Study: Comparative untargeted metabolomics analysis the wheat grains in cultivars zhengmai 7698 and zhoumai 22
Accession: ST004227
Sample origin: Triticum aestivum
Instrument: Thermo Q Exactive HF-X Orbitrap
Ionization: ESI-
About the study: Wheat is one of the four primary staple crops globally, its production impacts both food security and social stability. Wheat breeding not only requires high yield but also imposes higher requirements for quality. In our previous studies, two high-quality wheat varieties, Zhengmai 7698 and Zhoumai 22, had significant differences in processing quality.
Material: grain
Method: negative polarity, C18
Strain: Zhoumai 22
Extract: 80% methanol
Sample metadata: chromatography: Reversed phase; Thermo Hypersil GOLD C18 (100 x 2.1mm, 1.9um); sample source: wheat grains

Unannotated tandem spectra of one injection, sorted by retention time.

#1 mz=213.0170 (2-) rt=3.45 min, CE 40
  111.0201 [999]
  221.5575 [922]
  87.0081 [744]
  114.0555 [695]
  150.9159 [689]
  221.5792 [512]
  218.3018 [446]
  301.0023 [425]
  156.9491 [411]
  174.9684 [395]
  151.0513 [393]
  145.0504 [387]
  218.3168 [372]
  72.2111 [366]

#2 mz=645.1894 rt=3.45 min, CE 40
  215.1829 [999]
  301.0026 [301]
  343.8661 [107]
  132.1411 [93]
  269.9383 [91]
  110.0014 [82]

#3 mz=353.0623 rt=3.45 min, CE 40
  295.1058 [999]
  301.0109 [709]
  78.9592 [547]
  70.9810 [452]
  116.9964 [422]

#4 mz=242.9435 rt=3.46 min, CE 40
  174.9554 [999]
  146.9602 [767]
  118.9663 [133]
  184.2246 [34]
  92.9481 [33]

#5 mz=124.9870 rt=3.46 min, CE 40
  62.3749 [999]
  55.6703 [666]
  68.0624 [563]
  79.9679 [516]
  86.1276 [515]
  61.0018 [507]
  80.6405 [498]

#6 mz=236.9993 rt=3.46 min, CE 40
  215.1567 [999]
  120.9968 [379]
  115.0037 [248]
  132.9912 [177]
  152.9975 [168]
  215.1821 [159]
  177.9097 [104]
  173.9256 [90]

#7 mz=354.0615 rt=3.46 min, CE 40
  215.1506 [999]
  140.8603 [382]
  300.9777 [360]
  224.0334 [355]
  87.0082 [346]
  174.0791 [334]
  118.0678 [321]
  153.9771 [318]

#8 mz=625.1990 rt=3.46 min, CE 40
  217.7500 [999]
  300.9789 [247]
  50.9708 [156]
  459.0952 [156]
  301.0117 [154]

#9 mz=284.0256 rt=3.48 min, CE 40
  214.0674 [999]
  256.0303 [799]
  214.0936 [359]
  142.9476 [339]
  114.9519 [269]
  98.9565 [248]
  238.0224 [152]
  228.0376 [132]
  193.0449 [103]

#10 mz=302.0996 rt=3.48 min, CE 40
  215.9706 [999]
  242.0825 [721]
  134.0467 [636]
  216.0151 [631]

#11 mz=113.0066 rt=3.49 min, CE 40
  68.9948 [999]
  89.8944 [981]
  101.9003 [917]
  68.8951 [906]

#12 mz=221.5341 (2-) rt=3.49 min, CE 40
  192.9284 [999]
  174.9196 [369]
  206.0230 [270]
  202.9161 [191]
  161.0463 [186]
  85.0293 [163]
  71.0130 [156]
  62.0238 [154]
  79.2811 [149]
  92.9957 [142]
  98.3274 [140]
  150.4104 [138]
  62.3392 [137]
  90.1463 [129]

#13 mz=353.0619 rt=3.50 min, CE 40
  216.7749 [999]
  216.7487 [410]
  295.1069 [384]
  300.9869 [299]
  353.0664 [249]
  286.2450 [173]
  59.0133 [156]

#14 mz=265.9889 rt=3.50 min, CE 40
  134.0462 [999]
  150.0411 [181]
  218.0103 [58]
  219.9863 [48]
  107.0364 [41]
  133.0153 [40]
  218.0373 [35]
  219.8481 [28]
  130.0871 [25]
  237.9941 [20]
  213.0803 [17]
  92.9193 [17]

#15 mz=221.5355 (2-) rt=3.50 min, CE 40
  215.4937 [999]
  192.9283 [489]
  174.9202 [308]
  300.9732 [212]
  59.0130 [190]
  301.0085 [171]
  206.0254 [136]
  202.9151 [124]
  113.0017 [122]
  101.0242 [115]
  438.8234 [115]
  71.0132 [111]
  66.8758 [109]
  162.5097 [98]

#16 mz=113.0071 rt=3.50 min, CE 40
  62.3843 [999]
  98.4178 [633]
  67.1781 [596]
  58.2592 [596]
  64.7545 [581]
  78.4180 [560]
  90.9013 [547]
  66.6151 [538]
  50.0967 [525]
  67.7513 [525]

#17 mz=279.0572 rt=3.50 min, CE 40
  221.5624 [999]
  216.4824 [503]
  221.5411 [425]
  216.4353 [406]
  222.8859 [316]
  56.7475 [310]
  50.3905 [297]
  100.8525 [293]

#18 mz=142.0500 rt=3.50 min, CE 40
  62.3818 [999]
  116.8538 [725]
  103.8022 [714]
  77.7815 [684]
  68.2530 [676]
  95.2607 [668]
  74.7049 [657]
  129.4715 [637]
  69.4848 [628]

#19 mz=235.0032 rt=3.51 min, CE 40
  148.0406 [999]
  190.0507 [571]
  111.0206 [480]
  71.9544 [452]
  117.9964 [433]

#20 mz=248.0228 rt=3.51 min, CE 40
  186.0235 [999]
  219.9303 [624]
  191.9348 [476]
  59.0809 [470]
  245.2064 [456]

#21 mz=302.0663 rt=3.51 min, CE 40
  302.0697 [999]
  134.0473 [687]
  215.1109 [548]
  242.0805 [538]
  223.1324 [471]
  229.0052 [441]

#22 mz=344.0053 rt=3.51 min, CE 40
  216.1528 [999]
  216.1260 [966]
  301.0100 [412]
  300.9745 [326]

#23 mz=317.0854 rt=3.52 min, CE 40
  112.9845 [999]
  133.0509 [335]
  300.9810 [224]
  180.9243 [186]
  96.1011 [129]
  284.8917 [128]

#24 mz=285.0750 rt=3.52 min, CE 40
  216.2601 [999]
  260.0621 [124]
  138.1033 [105]
  202.9938 [104]
  141.1789 [102]
  132.9295 [97]
  105.0190 [91]

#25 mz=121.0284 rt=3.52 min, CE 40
  121.0285 [999]
  62.3619 [70]
  53.0465 [61]
  71.6126 [59]

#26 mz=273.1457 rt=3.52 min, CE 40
  227.0697 [999]
  215.0351 [472]
  92.9954 [358]
  81.0291 [320]

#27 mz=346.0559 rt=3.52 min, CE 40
  218.0152 [999]
  78.9587 [715]
  346.0609 [582]
  300.9980 [366]
  96.9695 [219]
  134.0475 [182]
  204.2293 [172]
  78.9542 [167]
  91.8874 [163]
  57.9860 [156]

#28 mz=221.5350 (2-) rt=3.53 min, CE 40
  215.9178 [999]
  192.9285 [569]
  174.9198 [281]
  301.0057 [225]
  300.9697 [199]
  59.0130 [190]
  202.9147 [180]
  62.3915 [179]
  161.0466 [152]
  206.0236 [130]
  67.5228 [117]
  92.9951 [115]
  65.5799 [114]
  130.6472 [109]

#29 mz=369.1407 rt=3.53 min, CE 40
  214.9532 [999]
  369.1459 [626]
  300.9952 [619]
  361.7642 [364]
  53.0416 [361]
  90.0185 [352]
  164.9297 [328]
  57.8930 [319]
  84.8878 [301]

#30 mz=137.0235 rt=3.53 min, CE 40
  62.3754 [999]
  122.7947 [911]
  88.7464 [850]
  99.5521 [807]

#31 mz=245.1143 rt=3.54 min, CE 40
  245.1166 [999]
  116.0715 [895]
  78.9584 [493]
  226.9889 [467]
  227.1052 [437]
  198.9926 [410]
  158.9978 [389]
  184.0588 [366]

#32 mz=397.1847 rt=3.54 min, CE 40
  130.0878 [999]
  379.7791 [388]
  59.0129 [339]
  73.9352 [306]
  257.8973 [294]
  213.1805 [280]
  83.0903 [273]

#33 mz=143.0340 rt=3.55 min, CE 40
  62.3843 [999]
  96.7251 [755]
  76.8116 [711]
  73.6227 [589]

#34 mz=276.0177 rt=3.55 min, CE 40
  186.0217 [999]
  248.0229 [683]
  230.0158 [201]
  232.0312 [183]
  102.9489 [173]
  204.0343 [136]
  103.9198 [109]
  130.0874 [79]
  181.8985 [79]
  87.9247 [64]
  163.0672 [64]
  143.8364 [56]
  248.9146 [55]

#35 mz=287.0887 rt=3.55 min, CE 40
  241.0863 [999]
  287.0924 [786]
  167.0454 [493]
  139.0518 [321]
  219.0778 [276]
  150.9493 [250]
  225.1988 [241]
  57.9731 [217]
  174.1644 [210]

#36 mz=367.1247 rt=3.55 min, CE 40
  216.0309 [999]
  216.0570 [697]
  300.9829 [518]
  367.1277 [333]
  263.8873 [173]
  242.0942 [172]

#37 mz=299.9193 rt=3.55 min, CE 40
  249.0891 [999]
  60.9372 [956]
  116.0349 [838]
  101.0463 [829]
  101.1032 [819]

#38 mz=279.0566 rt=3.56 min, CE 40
  220.0744 [999]
  255.0787 [242]
  256.1451 [235]
  74.0814 [210]

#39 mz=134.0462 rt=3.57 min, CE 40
  62.3957 [999]
  134.0471 [823]
  77.8026 [615]
  107.0360 [575]
  61.5032 [506]
  91.2490 [502]
  86.4339 [489]
  69.3242 [468]
  61.4996 [467]

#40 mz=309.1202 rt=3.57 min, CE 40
  146.0823 [999]
  59.0130 [832]
  289.7083 [636]
  300.9742 [614]
  101.0238 [588]
  229.2909 [553]
  195.9427 [502]
  292.6921 [490]
  290.0636 [475]

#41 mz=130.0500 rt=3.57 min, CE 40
  79.6545 [999]
  62.3758 [903]
  54.0971 [876]
  90.0544 [867]
  63.6183 [840]

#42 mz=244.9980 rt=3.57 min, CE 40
  217.0890 [999]
  245.0020 [187]
  116.0718 [161]
  226.9894 [135]
  149.0252 [111]

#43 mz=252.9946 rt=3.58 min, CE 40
  217.0976 [999]
  163.0019 [996]
  82.9991 [602]
  56.0689 [585]
  59.0131 [553]

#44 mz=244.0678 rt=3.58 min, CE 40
  216.0722 [999]
  216.7995 [936]
  244.0713 [919]
  216.7730 [480]
  214.0584 [202]
  119.1439 [184]
  53.8931 [183]
  202.0289 [179]

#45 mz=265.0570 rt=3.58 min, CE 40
  59.0129 [999]
  112.9853 [872]
  216.7975 [754]
  113.0241 [718]
  85.0289 [672]
  216.7504 [672]
  163.0020 [542]

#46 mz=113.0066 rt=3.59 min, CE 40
  62.4185 [999]

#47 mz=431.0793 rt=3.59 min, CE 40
  300.9943 [999]
  89.0238 [371]
  295.1063 [283]
  362.3174 [250]
  357.0368 [239]

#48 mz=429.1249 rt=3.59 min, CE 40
  300.9986 [999]
  135.0316 [887]
  349.1275 [714]
  185.9153 [672]

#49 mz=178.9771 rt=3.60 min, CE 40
  134.9868 [999]
  90.9969 [396]
  178.9772 [334]
  150.9531 [83]
  59.0126 [71]
  71.0127 [49]
  92.9945 [38]
  89.0233 [34]
  87.0075 [28]
  161.0445 [25]
  164.0103 [15]
  122.9581 [14]
  158.9503 [13]
  117.0188 [12]

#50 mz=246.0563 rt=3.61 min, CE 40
  220.0807 [999]
  246.0592 [625]
  202.0673 [455]
  220.0560 [410]
  158.0773 [313]
  159.1080 [221]
  75.0461 [201]
  81.9062 [198]

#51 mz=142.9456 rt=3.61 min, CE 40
  119.0282 [999]
  116.1006 [918]
  79.1057 [864]
  53.9959 [857]

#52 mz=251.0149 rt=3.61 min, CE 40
  183.0270 [999]
  217.8422 [779]
  137.0208 [491]
  251.0171 [235]
  59.0127 [122]
  136.1266 [99]
  109.1060 [97]

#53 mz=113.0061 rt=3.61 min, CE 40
  62.3880 [999]
  78.1030 [732]
  97.2249 [728]
  62.4171 [643]

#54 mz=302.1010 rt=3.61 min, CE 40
  214.0084 [999]
  242.0809 [150]
  139.8467 [82]
  235.1597 [68]
  112.0843 [64]

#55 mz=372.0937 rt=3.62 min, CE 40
  220.1730 [999]
  372.0986 [877]
  249.0644 [751]
  220.1990 [601]
  122.0241 [584]
  171.1616 [379]
  364.1918 [340]
  51.0816 [321]

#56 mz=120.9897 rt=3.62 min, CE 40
  83.1308 [999]
  61.2948 [937]
  69.1527 [902]
  99.8262 [890]
  51.1024 [885]
  71.3634 [864]
  83.9870 [817]
  96.5978 [816]
  70.9034 [803]

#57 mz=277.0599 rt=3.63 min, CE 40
  62.4758 [999]
  170.7832 [496]
  249.0296 [488]
  231.9694 [472]
  66.5063 [422]
  125.9335 [420]
  65.3101 [398]
  111.3113 [382]

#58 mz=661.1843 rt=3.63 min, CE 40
  300.9888 [999]
  75.0081 [508]
  267.3187 [492]
  164.8724 [431]
  86.8974 [416]

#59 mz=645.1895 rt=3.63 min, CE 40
  300.9934 [999]
  645.1923 [578]
  133.1544 [506]
  576.6717 [462]
  84.0624 [426]
  249.0574 [415]
  104.1302 [412]
  280.7396 [409]

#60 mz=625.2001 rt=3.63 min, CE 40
  300.9807 [999]
  374.1446 [598]
  150.8708 [569]
  306.9555 [553]
  156.0768 [495]
  394.4034 [484]
  81.9938 [465]

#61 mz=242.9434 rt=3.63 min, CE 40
  174.9555 [999]
  146.9603 [725]
  118.9662 [142]
  218.8624 [112]
  218.8363 [78]
  183.0293 [49]
  53.0726 [40]

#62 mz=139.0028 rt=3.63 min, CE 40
  62.3791 [999]
  57.2568 [679]
  96.7927 [627]
  65.6573 [590]
  108.6290 [574]
  66.6972 [561]

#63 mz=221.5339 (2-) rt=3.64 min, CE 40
  192.9285 [999]
  215.2738 [862]
  215.2475 [445]
  300.9872 [409]
  174.9196 [377]
  101.0242 [161]
  161.0465 [158]
  71.0131 [133]
  158.9232 [130]
  179.9382 [130]
  62.4016 [126]
  126.4452 [122]
  155.2613 [117]
  103.9203 [115]

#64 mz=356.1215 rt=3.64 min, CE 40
  89.0238 [999]
  300.9952 [747]
  215.1200 [675]
  283.0950 [492]
  222.9704 [473]
  193.9408 [441]
  215.1696 [398]

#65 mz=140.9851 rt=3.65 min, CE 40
  62.3738 [999]
  125.1963 [777]
  60.3718 [753]
  52.4243 [724]
  66.8046 [664]

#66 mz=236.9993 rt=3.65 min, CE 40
  214.7791 [999]
  214.8053 [713]
  152.9970 [264]
  132.9904 [224]
  237.0016 [186]
  124.0450 [135]

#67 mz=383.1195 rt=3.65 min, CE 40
  217.7062 [999]
  300.9883 [355]
  62.3732 [295]
  50.7621 [213]
  222.2591 [192]
  61.1636 [191]
  153.6877 [188]
  86.3064 [185]
  313.8791 [183]
  210.5899 [181]
  97.6618 [174]
  87.7218 [168]
  52.7670 [160]
  83.5172 [160]

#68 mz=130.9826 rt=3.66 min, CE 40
  128.5649 [999]
  73.1641 [870]
  76.1440 [833]
  62.4090 [825]
  97.6214 [788]
  67.1034 [728]

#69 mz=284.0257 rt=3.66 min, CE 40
  214.0720 [999]
  256.0306 [442]
  142.9467 [250]
  98.9561 [162]
  114.9511 [119]
  214.0981 [112]
  65.9094 [71]
  103.9067 [65]

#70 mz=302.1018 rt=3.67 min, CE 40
  242.0822 [999]
  78.9584 [785]
  77.9881 [601]
  90.0252 [477]

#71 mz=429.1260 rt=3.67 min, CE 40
  135.0314 [999]
  300.9826 [892]
  214.2470 [801]
  100.9822 [702]
  276.1343 [698]
  168.1963 [679]

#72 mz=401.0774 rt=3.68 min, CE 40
  300.9923 [999]
  67.0858 [722]
  127.9129 [701]
  75.0490 [579]
  184.0318 [569]
  80.0026 [534]
  64.9550 [530]

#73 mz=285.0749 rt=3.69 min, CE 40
  217.8966 [999]
  257.0319 [262]
  217.9220 [253]
  159.0303 [199]
  214.1053 [170]

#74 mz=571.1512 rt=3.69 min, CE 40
  213.3746 [999]
  221.5701 [736]
  213.4200 [527]
  221.5490 [437]
  330.6048 [313]
  203.5882 [306]
  531.5457 [283]
  51.9987 [282]
  137.3548 [281]
  80.2212 [276]
  103.1774 [273]
  106.5945 [266]
  81.5906 [259]
  213.4701 [250]

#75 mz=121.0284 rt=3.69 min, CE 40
  121.0282 [999]
  62.3800 [84]
  77.9247 [76]
  57.3818 [64]
  66.3639 [61]
  56.7328 [59]

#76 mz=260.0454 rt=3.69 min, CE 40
  260.0459 [999]
  130.0863 [614]
  219.1898 [385]
  230.0376 [340]
  232.0528 [199]
  219.2157 [155]
  222.2007 [116]

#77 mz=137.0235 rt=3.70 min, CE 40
  62.3686 [999]
  115.4116 [793]
  64.7308 [772]
  54.2262 [749]
  74.5694 [738]
  125.5445 [736]

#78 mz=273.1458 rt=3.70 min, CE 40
  62.4674 [999]
  113.5444 [527]
  162.0688 [489]
  224.0113 [422]
  84.9113 [411]

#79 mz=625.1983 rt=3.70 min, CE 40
  217.0836 [999]
  300.9831 [297]
  335.2775 [130]
  170.8012 [130]
  125.8797 [129]
  368.8713 [129]
  56.0633 [120]

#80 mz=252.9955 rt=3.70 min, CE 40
  215.9112 [999]
  163.0018 [250]
  206.9925 [158]
  202.7893 [104]
  120.9905 [99]
  88.9167 [95]
  217.1360 [93]
  250.8182 [88]

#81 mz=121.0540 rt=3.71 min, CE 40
  62.4156 [999]
  93.3168 [755]
  83.8708 [612]
  56.4434 [583]

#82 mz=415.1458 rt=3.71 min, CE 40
  301.8450 [999]
  101.9631 [905]
  57.8950 [874]
  256.9738 [865]

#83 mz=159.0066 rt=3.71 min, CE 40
  130.9826 [999]
  102.9876 [312]
  86.9927 [111]
  114.9877 [81]
  70.9977 [63]
  68.9953 [52]
  92.9945 [50]
  73.0284 [42]
  129.0198 [40]
  111.0089 [34]
  99.0086 [31]
  59.0131 [26]
  87.0084 [24]
  71.0133 [24]

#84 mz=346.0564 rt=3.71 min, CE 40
  78.9585 [999]
  346.0602 [726]
  300.9875 [677]
  134.0476 [409]
  132.9301 [347]

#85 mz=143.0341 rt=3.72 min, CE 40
  62.3995 [999]
  125.5932 [609]
  58.2050 [566]

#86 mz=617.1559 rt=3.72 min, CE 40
  217.6429 [999]
  300.9919 [418]
  217.6685 [410]
  145.4261 [226]
  145.3641 [209]
  524.6130 [204]
  63.5192 [202]
  58.6081 [199]
  103.1019 [198]
  117.3407 [193]
  60.7497 [191]
  63.7661 [184]
  53.1840 [172]

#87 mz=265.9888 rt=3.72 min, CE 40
  150.0415 [999]
  134.0477 [235]
  133.0159 [205]
  219.8476 [204]
  176.0582 [147]
  219.9845 [135]
  130.0869 [126]
  237.9948 [91]
  119.9103 [66]

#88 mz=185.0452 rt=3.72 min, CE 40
  156.8941 [999]
  156.9552 [689]
  140.9010 [670]
  116.9286 [502]
  140.9610 [454]
  141.0922 [350]
  140.9455 [282]
  164.9984 [172]
  121.0105 [152]
  143.1317 [141]
  116.1570 [135]

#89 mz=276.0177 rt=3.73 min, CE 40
  186.0215 [999]
  214.9983 [606]
  248.0224 [437]
  102.9485 [233]
  214.9734 [178]
  232.0300 [155]
  103.9197 [145]
  230.0151 [145]
  181.9007 [94]
  204.0343 [91]
  229.8747 [90]
  130.0866 [81]
  252.9378 [72]
  52.0178 [71]

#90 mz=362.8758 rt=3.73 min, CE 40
  295.1075 [999]
  300.9868 [603]
  63.9756 [323]
  83.1080 [313]

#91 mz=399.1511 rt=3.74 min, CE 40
  399.1522 [999]
  237.1005 [623]
  101.0240 [447]
  59.0130 [280]
  71.0130 [274]
  161.0461 [265]
  300.9990 [257]
  113.0240 [241]
  214.9324 [185]
  340.9319 [169]
  88.0039 [161]
  265.0931 [157]
